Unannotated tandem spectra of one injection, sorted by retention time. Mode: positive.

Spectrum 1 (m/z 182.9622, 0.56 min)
113.9636/7 116.9882/10 134.9987/100 144.9831/9 153.0094/51 162.9937/91 172.9780/19

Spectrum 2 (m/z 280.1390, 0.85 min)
83.0491/10 111.0438/10 124.0748/8 125.0593/9 138.0545/8 142.0857/9 144.0650/10 148.0749/9 152.0699/11 160.0963/10 166.0858/10 212.0919/17 226.1067/11 230.1017/23 244.1178/28 248.1129/54 262.1283/88 280.1372/100

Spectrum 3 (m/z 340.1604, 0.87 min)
85.0284/11 87.0441/36 96.0445/8 97.0286/9 99.0439/13 101.0601/10 104.0709/10 110.0601/13 114.0551/9 116.0707/9 146.0812/96 160.0969/27 162.0760/27 290.1237/33 304.1383/21 308.1337/100 322.1504/87 323.1206/12

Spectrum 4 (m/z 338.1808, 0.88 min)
88.0755/25 98.0599/16 101.0597/16 112.0758/38 118.0862/15 125.0597/13 126.0547/12 129.0545/21 130.0859/16 139.0392/15 144.1018/58 160.0973/26 174.1122/25 262.1653/14 306.1541/40 320.1313/15 320.1686/29 338.1775/100

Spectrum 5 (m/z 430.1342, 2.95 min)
243.1017/35 259.0953/38 285.1114/32 303.0899/39 303.1221/38 313.1067/32 331.0808/39 331.1176/77 349.0904/71 349.1309/71 359.1123/56 367.0992/51 367.1408/32 377.0791/53 377.1259/85 395.0880/100 395.1406/95 413.1080/50

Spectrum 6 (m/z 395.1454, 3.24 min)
201.0907/15 227.1060/14 243.1014/14 299.0968/14 303.1281/15 317.1106/18 331.1232/23 332.1132/14 335.1225/20 345.1062/19 349.1370/31 359.1156/26 363.1163/42 377.1322/70 377.1707/33 378.1157/20 378.1671/18 395.1424/100

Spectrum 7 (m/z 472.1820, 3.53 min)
255.1021/39 271.0968/35 285.1124/39 313.1068/44 327.1230/41 331.1174/43 341.1015/35 359.1129/57 373.1288/67 377.1277/37 391.0923/45 391.1429/66 401.1208/45 409.1044/42 419.1372/100 437.1033/58 437.1545/90 472.1862/58

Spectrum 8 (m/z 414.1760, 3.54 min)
259.0961/26 273.1121/34 287.0916/31 287.1277/30 301.1065/32 315.1223/50 319.1182/27 333.0965/42 333.1335/63 343.1177/31 351.1078/45 351.1449/35 361.0911/28 361.1286/76 379.1014/75 379.1400/100 397.1115/38 397.1578/57

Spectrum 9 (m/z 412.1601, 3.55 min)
271.0959/27 285.1121/30 299.0923/25 303.1230/31 313.1068/36 313.1432/30 331.1178/62 331.1547/27 349.1297/52 359.1122/68 359.1503/43 363.1143/35 376.1429/24 377.1248/100 377.1613/28 380.1359/26 394.1516/32 395.1342/100

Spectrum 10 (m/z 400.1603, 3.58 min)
231.1015/19 255.0984/44 259.0963/26 273.1122/35 287.0912/28 291.1223/23 301.1067/37 301.1429/20 305.1023/28 319.1175/65 337.1284/46 347.1127/73 347.1499/38 365.0856/25 365.1238/100 365.1607/25 383.1343/70 400.1645/51

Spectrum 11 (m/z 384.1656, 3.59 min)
243.1015/24 257.1173/25 271.0963/20 285.1114/29 303.1225/51 306.0972/21 320.1138/23 321.0972/23 321.1339/33 331.1172/53 349.0912/31 349.1290/100 352.0998/26 366.1137/36 366.1589/28 367.1022/21 367.1411/83 384.1623/56

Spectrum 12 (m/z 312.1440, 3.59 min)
98.0601/7 206.1172/9 234.1122/20 244.0964/8 248.0913/8 248.1274/8 249.1113/7 252.1214/9 262.1071/57 266.1030/7 266.1387/22 276.1238/9 277.1049/8 280.1173/100 294.0975/18 294.1338/25 295.1208/18 312.1461/93

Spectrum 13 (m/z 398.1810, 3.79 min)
289.1073/32 299.1272/43 303.1227/32 317.1020/47 317.1388/56 320.1142/29 327.1219/28 334.1301/29 335.1126/54 345.0963/40 345.1338/70 362.1238/26 363.1072/83 363.1451/100 366.1151/36 380.1310/50 381.1190/72 381.1576/67

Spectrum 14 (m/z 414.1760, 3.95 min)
255.1021/24 259.0966/23 273.1118/28 287.0912/22 287.1274/31 301.1067/32 315.1221/46 319.1180/39 333.0963/29 333.1331/64 347.1130/23 351.1073/33 351.1451/34 361.1284/71 379.1010/41 379.1392/100 397.1109/29 397.1506/54

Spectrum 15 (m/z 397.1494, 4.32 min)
201.0909/48 213.0917/51 227.1072/53 245.1171/48 255.1012/55 259.0948/54 273.1125/78 301.1073/78 315.1228/55 319.1207/73 333.1346/54 347.1176/69 361.1291/63 362.1241/50 365.1339/92 379.1418/100 380.1331/76 397.1525/88

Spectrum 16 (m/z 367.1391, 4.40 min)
173.0960/51 196.0973/42 201.0910/54 215.1069/63 229.0856/47 229.1216/43 243.1012/61 257.1177/49 271.0968/51 275.1292/41 289.1094/60 303.1234/70 307.1237/44 317.1065/44 321.1358/44 331.1180/51 335.1223/100 349.1330/91

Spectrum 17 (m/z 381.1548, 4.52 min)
201.0912/52 215.1067/53 229.1220/54 239.1068/47 243.1011/64 257.1173/76 271.1314/45 285.1122/55 289.1090/55 299.1281/49 303.1248/59 317.1396/66 331.1231/46 335.1521/53 345.1353/63 349.1382/100 363.1492/99 364.1406/66

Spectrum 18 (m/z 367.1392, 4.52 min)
157.1014/51 173.0960/60 201.0909/65 215.1068/81 229.0860/58 229.1225/51 243.1013/76 257.1169/60 261.1129/57 271.0965/60 275.1291/50 289.1084/78 303.1236/73 321.1354/57 331.1181/59 335.1220/89 349.1329/100 349.1733/54

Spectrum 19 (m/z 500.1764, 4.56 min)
281.1169/46 313.1067/53 327.1226/46 331.1165/47 341.1030/47 359.1130/57 373.1283/51 387.1020/62 405.1103/54 419.1253/64 429.1558/57 433.1116/62 437.1396/58 447.1750/70 451.1163/47 465.1270/100 465.1833/47 483.1445/48

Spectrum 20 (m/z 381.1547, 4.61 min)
173.0960/46 201.0910/56 215.1064/70 229.1219/50 243.1011/62 257.1174/62 275.1286/44 285.1125/69 289.1093/54 299.1280/52 303.1245/67 317.1391/73 321.1405/43 331.1224/54 345.1342/74 349.1374/92 363.1488/100 364.1429/58

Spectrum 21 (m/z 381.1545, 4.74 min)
201.0914/44 215.1067/61 229.1221/55 243.1011/50 257.1169/64 271.0975/41 271.1329/49 275.1283/42 285.1120/64 299.1277/46 303.1241/55 317.1393/52 331.1210/46 345.1339/58 349.1378/86 363.1456/95 364.1383/46 381.1602/100

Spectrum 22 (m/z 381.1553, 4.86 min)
173.0961/53 201.0911/58 215.1069/77 229.1219/65 243.1014/65 257.1173/86 271.0969/53 271.1330/54 285.1123/77 303.1232/91 317.1394/79 321.1370/55 331.1198/58 335.1510/53 345.1339/73 349.1357/80 363.1479/100 364.1401/54

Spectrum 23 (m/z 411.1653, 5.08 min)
199.1120/54 213.0912/52 227.1068/58 241.1225/52 255.1017/58 269.1172/73 273.1124/82 287.1281/67 297.1118/49 301.1075/54 315.1224/100 333.1344/79 361.1290/62 375.1443/61 376.1434/51 379.1455/66 393.1566/76 394.1522/61

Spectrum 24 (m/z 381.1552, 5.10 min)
157.1013/55 187.1120/52 215.1071/68 229.1223/68 243.1014/74 257.1169/82 271.1328/61 275.1280/55 285.1119/79 303.1232/93 317.1388/82 331.1191/63 335.1495/53 345.1339/57 349.1349/75 363.1460/100 364.1387/50 381.1569/96

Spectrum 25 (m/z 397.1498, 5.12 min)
213.0916/67 215.1068/56 227.1069/74 231.1013/73 241.0861/60 241.1223/59 245.1171/70 255.1018/60 259.0964/75 273.1123/87 287.1279/56 301.1068/85 319.1181/100 333.1340/67 347.1136/59 365.1252/58 379.1339/65 397.1545/58

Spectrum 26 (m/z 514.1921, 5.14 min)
313.1069/54 327.1221/46 329.1390/43 341.1017/55 341.1397/49 355.1171/45 373.1285/56 387.1489/45 401.1180/62 415.1340/45 419.1273/70 433.1465/54 437.1420/45 443.1756/44 447.1202/65 461.1410/44 461.1921/51 479.1460/100

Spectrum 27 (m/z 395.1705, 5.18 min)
215.1071/67 229.0861/53 229.1216/69 239.1071/53 243.1014/63 257.1170/67 271.0968/59 271.1330/66 285.1126/62 299.1276/76 317.1026/56 317.1399/57 331.1541/65 345.1353/55 359.1502/64 363.1550/73 377.1635/100 378.1580/68

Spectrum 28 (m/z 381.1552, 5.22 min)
197.0962/51 201.0910/50 215.1068/78 229.0866/51 229.1224/72 243.1012/72 257.1176/79 271.1328/54 275.1281/60 285.1122/80 303.1228/88 317.1387/74 331.1192/59 335.1498/57 345.1334/62 349.1347/63 363.1458/100 381.1583/87

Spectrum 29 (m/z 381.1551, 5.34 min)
157.1013/51 201.0913/61 215.1069/81 229.0867/53 229.1225/67 243.1016/82 257.1175/82 271.0967/54 275.1280/61 285.1121/88 289.1075/57 303.1230/91 317.1385/73 331.1187/63 345.1705/51 349.1353/68 363.1451/100 381.1589/87

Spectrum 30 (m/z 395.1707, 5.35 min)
211.1119/54 229.1219/51 243.1016/65 257.1171/66 271.0969/56 271.1328/73 285.1123/57 299.1275/82 303.1234/62 317.1020/51 317.1391/83 331.1543/69 345.1352/62 359.1499/58 363.1527/100 377.1621/78 378.1591/57 395.1753/93

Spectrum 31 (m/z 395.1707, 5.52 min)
211.1121/59 215.1067/66 229.1225/77 239.1069/60 243.1017/78 243.1382/62 257.1176/84 271.1330/84 285.1122/73 299.1278/100 303.1232/58 317.1392/83 331.1548/66 345.1349/68 359.1497/77 363.1497/68 377.1610/100 395.1754/77

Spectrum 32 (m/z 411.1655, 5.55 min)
213.0916/50 227.1071/80 241.1223/52 245.1174/56 255.1017/65 269.1171/68 273.1125/75 287.1277/90 301.1072/63 315.1225/100 333.1337/83 347.1495/50 361.1298/62 375.1423/60 379.1420/51 393.1552/51 394.1512/60 411.1689/53

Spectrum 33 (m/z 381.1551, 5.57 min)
201.0911/65 215.1070/85 229.1224/68 243.1011/83 257.1170/74 271.1337/55 275.1291/72 285.1131/88 289.1087/59 303.1234/100 307.1279/88 317.1400/79 321.1359/59 331.1194/67 335.1507/56 345.1345/58 349.1315/74 363.1461/83

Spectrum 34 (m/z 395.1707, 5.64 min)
173.0963/59 215.1070/70 229.1225/74 243.1014/61 243.1383/55 257.1175/74 271.1329/88 275.1280/57 285.1125/62 299.1275/94 317.1022/56 317.1388/100 331.1542/82 345.1345/75 359.1497/72 363.1504/60 377.1598/89 395.1735/83

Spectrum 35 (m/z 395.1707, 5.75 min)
201.0911/49 215.1068/58 229.1223/70 239.1072/61 243.1018/56 253.1223/50 257.1172/75 271.1329/72 285.1123/66 299.1277/88 303.1227/55 317.1385/100 331.1544/71 345.1344/70 359.1495/58 363.1467/60 377.1608/83 395.1747/77

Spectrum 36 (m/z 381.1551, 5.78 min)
173.0962/59 201.0912/53 215.1072/68 229.1224/59 243.1018/85 257.1172/77 261.1120/56 271.0966/52 275.1280/57 285.1122/67 303.1224/100 317.1387/69 321.1342/52 331.1179/65 335.1489/58 349.1308/54 363.1450/77 381.1521/77

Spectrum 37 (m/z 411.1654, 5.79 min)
173.0961/60 199.1119/59 213.0915/73 227.1072/87 231.1018/69 241.1230/69 245.1171/77 255.1016/83 269.1172/60 273.1122/91 287.1278/99 301.1070/77 315.1222/96 333.1333/100 347.1491/59 361.1285/80 393.1514/72 411.1689/64

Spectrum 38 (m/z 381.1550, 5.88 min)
173.0963/51 201.0911/55 215.1068/73 229.1225/68 243.1017/80 257.1174/81 261.1119/53 271.0966/53 275.1277/61 285.1122/78 285.1485/55 289.1076/53 303.1228/100 317.1387/73 331.1179/58 349.1286/55 363.1442/71 381.1516/83

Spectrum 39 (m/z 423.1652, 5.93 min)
211.1115/54 239.1068/56 241.1224/48 253.1226/52 257.1169/59 271.0967/51 271.1329/57 285.1121/74 299.1276/82 313.1070/49 313.1438/55 317.1388/53 327.1228/70 345.1341/100 363.1433/51 373.1286/55 405.1489/61 423.1678/95

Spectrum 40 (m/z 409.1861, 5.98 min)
215.1066/86 229.1223/72 243.1016/82 257.1171/88 271.0963/84 271.1326/80 285.1119/100 285.1480/91 299.1276/87 313.1429/92 317.1388/70 331.1171/90 331.1543/94 345.1701/78 373.1656/71 377.1668/71 391.1802/88 409.1910/80

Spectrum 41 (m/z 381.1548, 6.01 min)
173.0961/56 187.1116/67 201.0910/69 215.1069/81 229.1226/71 243.1013/75 243.1382/54 257.1171/80 271.1325/57 275.1279/59 285.1119/81 289.1068/55 303.1223/100 317.1382/80 331.1171/60 349.1285/62 363.1438/74 381.1502/73

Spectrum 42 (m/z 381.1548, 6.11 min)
201.0910/53 215.1068/71 229.1221/63 243.1019/71 243.1383/47 257.1171/76 271.0966/53 271.1325/46 275.1277/61 285.1118/65 285.1478/49 289.1069/53 303.1224/100 317.1383/52 331.1175/58 349.1291/56 363.1433/68 381.1513/78

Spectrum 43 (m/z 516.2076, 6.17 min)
231.1019/56 301.1061/61 315.1218/67 325.1064/61 343.1167/77 357.1329/62 361.1278/73 371.1515/63 375.1446/59 389.1191/78 403.1331/90 403.1765/56 421.1447/95 447.3465/54 449.1334/95 463.1471/57 467.1516/58 481.1626/100

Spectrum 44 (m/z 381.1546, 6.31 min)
201.0910/72 215.1070/84 229.1221/68 243.1013/85 243.1378/60 257.1172/96 261.1121/62 271.0965/58 275.1275/73 285.1120/74 285.1480/68 303.1224/100 303.1586/61 317.1383/56 321.1333/56 331.1176/65 363.1426/57 381.1494/61

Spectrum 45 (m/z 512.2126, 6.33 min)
269.1170/54 295.1321/52 297.1112/53 311.1265/64 325.1432/52 339.1219/60 339.1590/48 357.1328/65 371.1487/64 385.1260/51 399.1400/92 417.1523/82 427.1855/48 431.1662/51 445.1391/79 459.2128/47 463.1595/56 477.1663/100

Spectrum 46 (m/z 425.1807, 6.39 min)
227.1073/71 231.1014/53 241.1230/63 255.1018/60 259.1320/55 269.1171/66 283.1326/62 287.1274/73 301.1431/88 315.1221/75 329.1385/100 333.1330/58 347.1493/96 375.1445/62 390.1588/58 393.1573/54 408.1711/55 425.1841/65

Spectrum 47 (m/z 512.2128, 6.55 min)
297.1119/54 311.1274/54 325.1425/52 339.1226/76 371.1486/62 381.1729/51 385.1246/57 399.1366/55 399.1894/64 417.1488/92 427.1801/55 431.1657/53 445.1378/79 449.1803/58 459.2108/81 463.1511/70 477.1632/100 477.2187/56

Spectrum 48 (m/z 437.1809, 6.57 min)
225.1282/39 239.1072/50 253.1234/42 271.1328/40 281.1172/50 285.1160/36 285.1446/38 299.1278/58 313.1431/55 327.1225/53 341.1381/51 341.1757/35 345.1343/36 359.1495/58 387.1409/39 405.1547/46 419.1651/37 437.1861/100

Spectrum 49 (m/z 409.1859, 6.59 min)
211.1122/54 215.1068/53 229.1220/52 243.1021/49 243.1385/48 253.1225/55 257.1168/60 271.1327/81 285.1123/52 285.1486/68 299.1275/65 313.1432/82 331.1170/48 331.1539/100 359.1497/60 373.1643/50 391.1770/69 409.1905/52

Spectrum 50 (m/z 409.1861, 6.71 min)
211.1122/60 215.1073/59 225.1280/59 229.1220/61 243.1014/58 243.1379/64 253.1228/60 257.1176/60 271.1326/91 285.1122/56 285.1480/80 299.1275/91 313.1430/88 317.1376/67 331.1540/100 359.1495/96 377.1623/70 391.1764/68

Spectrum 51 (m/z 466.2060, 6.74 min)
241.1224/33 267.1374/40 313.1428/44 327.1588/47 341.1384/36 345.1332/37 355.1544/54 359.1493/35 373.1270/43 373.1648/63 383.1493/33 387.1823/48 391.1799/33 401.1630/69 415.1730/54 419.1768/55 433.1915/100 451.2062/53

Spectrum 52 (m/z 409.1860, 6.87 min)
171.1167/47 211.1119/49 215.1072/59 229.1222/49 243.1017/48 253.1222/61 257.1167/63 271.0967/48 271.1326/84 285.1120/54 285.1482/60 299.1276/73 313.1429/77 317.1386/56 331.1541/100 359.1493/75 377.1608/54 391.1750/71

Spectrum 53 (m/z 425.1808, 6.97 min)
173.0963/61 199.1114/67 215.1068/62 227.1068/99 241.1227/86 245.1171/61 255.1019/83 259.1322/69 269.1170/88 273.1120/83 283.1328/61 287.1278/100 301.1432/90 315.1220/91 329.1378/89 333.1331/78 347.1495/93 375.1412/84

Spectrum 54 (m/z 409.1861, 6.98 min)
211.1117/63 215.1073/51 229.1226/62 243.1017/51 243.1383/56 253.1228/78 257.1171/72 271.1326/92 285.1118/53 285.1480/75 299.1271/81 313.1429/93 317.1384/66 331.1537/100 345.1696/54 359.1492/83 377.1608/64 391.1754/71

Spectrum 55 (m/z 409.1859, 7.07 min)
157.1015/49 183.1166/49 211.1120/54 225.1276/52 229.1221/59 243.1379/56 253.1230/65 257.1176/59 271.1327/88 285.1483/77 289.1433/51 299.1274/86 313.1427/77 317.1381/66 331.1537/100 359.1493/79 377.1602/70 391.1752/74

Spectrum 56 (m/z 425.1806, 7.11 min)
123.0805/91 199.1118/76 227.1074/82 241.1224/75 245.1169/75 255.1014/77 269.1173/79 273.1122/75 283.1324/72 287.1278/96 301.1429/85 315.1219/98 329.1376/84 333.1332/86 347.1495/100 375.1416/77 393.1521/71 425.1845/96

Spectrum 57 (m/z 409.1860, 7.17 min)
211.1118/59 215.1066/56 229.1221/61 239.1077/50 243.1377/52 253.1226/73 257.1166/62 271.1327/97 285.1479/71 289.1432/47 299.1275/80 313.1429/69 317.1384/66 331.1536/100 349.1670/47 359.1491/75 377.1606/56 391.1750/57

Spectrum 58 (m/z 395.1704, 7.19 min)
201.0909/61 215.1069/71 229.1222/73 243.1017/67 257.1168/88 271.1325/80 275.1276/64 285.1118/63 299.1272/66 299.1633/59 303.1224/68 317.1380/100 317.1742/62 335.1491/67 345.1328/64 363.1413/61 377.1554/68 395.1674/81

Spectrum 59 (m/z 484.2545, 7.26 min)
269.1187/45 283.1326/48 297.1113/56 311.1271/50 315.1219/44 329.1379/59 343.1543/50 347.1493/44 357.1329/65 371.1468/58 375.1432/47 389.1594/80 407.1724/53 417.1476/71 435.1630/89 449.1724/100 467.1909/44 484.2536/56

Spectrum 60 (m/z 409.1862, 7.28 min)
211.1124/54 215.1069/58 225.1280/58 229.1224/63 243.1020/53 243.1383/59 257.1173/71 271.1328/96 285.1482/70 289.1433/54 299.1275/75 313.1432/83 317.1380/64 331.1540/100 349.1651/54 359.1485/79 377.1604/64 391.1730/68

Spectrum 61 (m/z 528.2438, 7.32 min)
109.0647/49 161.0965/44 177.0910/45 181.0868/48 215.1073/44 295.1326/46 313.1434/45 323.1276/50 341.1377/63 355.1539/49 373.1660/44 383.1450/55 401.1614/64 415.1787/68 433.1932/75 461.1801/62 479.1998/57 493.2068/100

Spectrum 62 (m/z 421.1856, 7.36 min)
227.1071/31 241.1227/33 255.1391/41 265.1235/33 269.1173/29 283.1326/49 297.1484/40 301.1428/29 311.1271/35 315.1586/36 325.1435/40 329.1393/32 343.1544/53 361.1613/28 371.1489/42 389.1753/53 403.1728/45 421.1897/100

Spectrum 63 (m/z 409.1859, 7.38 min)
211.1120/53 215.1063/57 229.1220/51 243.1377/59 253.1235/49 257.1174/57 271.1325/80 274.1887/53 285.1482/61 299.1272/77 313.1425/59 317.1378/69 331.1535/99 348.2249/100 349.1648/47 359.1486/68 377.1599/64 391.1718/53

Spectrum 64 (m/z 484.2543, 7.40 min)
241.1229/47 269.1172/66 283.1326/56 297.1116/57 311.1270/72 315.1221/64 329.1380/68 343.1539/60 357.1333/100 371.1453/59 375.1426/59 389.1574/99 407.1710/49 417.1463/86 417.1949/50 435.1616/95 449.1722/91 467.1889/59

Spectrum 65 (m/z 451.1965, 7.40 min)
135.0801/59 171.1172/60 211.1124/63 225.1277/70 253.1221/77 267.1375/62 271.1327/71 281.1166/61 295.1322/83 299.1277/65 313.1429/92 323.1269/58 327.1584/62 341.1381/92 355.1536/73 359.1492/59 373.1641/100 401.1556/79

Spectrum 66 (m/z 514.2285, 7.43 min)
167.0700/56 281.1168/74 285.1118/54 299.1269/83 313.1434/76 327.1224/74 341.1385/70 355.1560/57 359.1492/88 369.1306/79 369.1666/55 387.1417/97 401.1539/58 405.1519/64 419.1677/99 447.1581/100 465.1721/79 479.1830/88

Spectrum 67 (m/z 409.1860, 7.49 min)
187.1116/47 211.1124/57 215.1067/59 229.1223/76 243.1379/54 253.1227/68 257.1175/75 271.1327/89 285.1123/60 285.1482/70 289.1431/51 299.1273/69 313.1428/79 317.1379/80 331.1536/100 359.1489/83 377.1611/50 391.1742/64

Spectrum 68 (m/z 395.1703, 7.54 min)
211.1118/55 215.1071/81 229.1221/88 243.1015/59 243.1374/55 257.1168/89 271.1326/69 275.1276/59 285.1118/76 285.1477/61 289.1431/60 299.1273/65 299.1638/70 303.1222/68 317.1382/100 335.1483/69 345.1325/62 363.1404/61

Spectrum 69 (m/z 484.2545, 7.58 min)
255.1380/53 283.1327/60 297.1117/62 301.1433/49 311.1276/65 315.1221/57 329.1382/78 339.1226/50 343.1538/60 357.1327/91 357.1709/54 371.1470/72 375.1422/61 389.1569/100 417.1459/82 435.1601/90 449.1722/78 467.1854/50

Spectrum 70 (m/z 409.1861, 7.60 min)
171.1165/54 201.0911/52 215.1071/54 225.1274/57 229.1218/68 243.1385/65 253.1227/56 257.1169/64 271.1328/96 285.1480/71 289.1430/62 299.1275/84 313.1430/79 317.1377/66 331.1535/100 359.1487/77 377.1599/67 409.1907/69

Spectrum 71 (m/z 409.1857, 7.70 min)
211.1126/54 215.1069/49 225.1277/48 229.1216/57 253.1222/54 257.1169/57 271.1327/88 285.1479/61 289.1432/50 299.1274/99 303.1585/48 313.1430/61 317.1380/75 331.1539/100 335.1478/60 359.1486/75 377.1584/57 409.1887/84

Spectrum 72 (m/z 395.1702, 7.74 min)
215.1069/75 229.1223/69 243.1015/66 243.1381/75 257.1170/95 257.1541/61 271.1327/78 285.1118/74 285.1477/70 299.1635/74 303.1222/68 317.1380/93 317.1747/74 335.1485/62 345.1703/66 363.1400/64 377.1535/59 395.1660/100

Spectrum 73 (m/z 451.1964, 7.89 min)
157.1011/21 173.0964/21 225.1276/21 253.1233/30 257.1172/21 267.1376/21 271.1329/22 285.1487/21 295.1325/22 299.1273/32 313.1425/30 327.1587/22 341.1355/27 359.1480/21 373.1626/30 401.1541/21 419.1672/21 451.1997/100

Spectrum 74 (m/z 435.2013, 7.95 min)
135.0805/72 209.1332/57 227.1073/65 241.1235/60 250.1074/69 255.1389/60 265.1221/69 279.1375/61 283.1323/77 297.1478/100 325.1431/71 329.1750/57 339.1598/82 343.1548/68 357.1700/100 375.1802/67 385.1645/78 403.1779/81

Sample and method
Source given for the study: environmental samples
MS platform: Q Exactive
Material: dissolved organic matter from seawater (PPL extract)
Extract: solid phase extraction (PPL), methanol
Method: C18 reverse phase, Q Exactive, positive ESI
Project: Lab ETNP 2017 and 2018
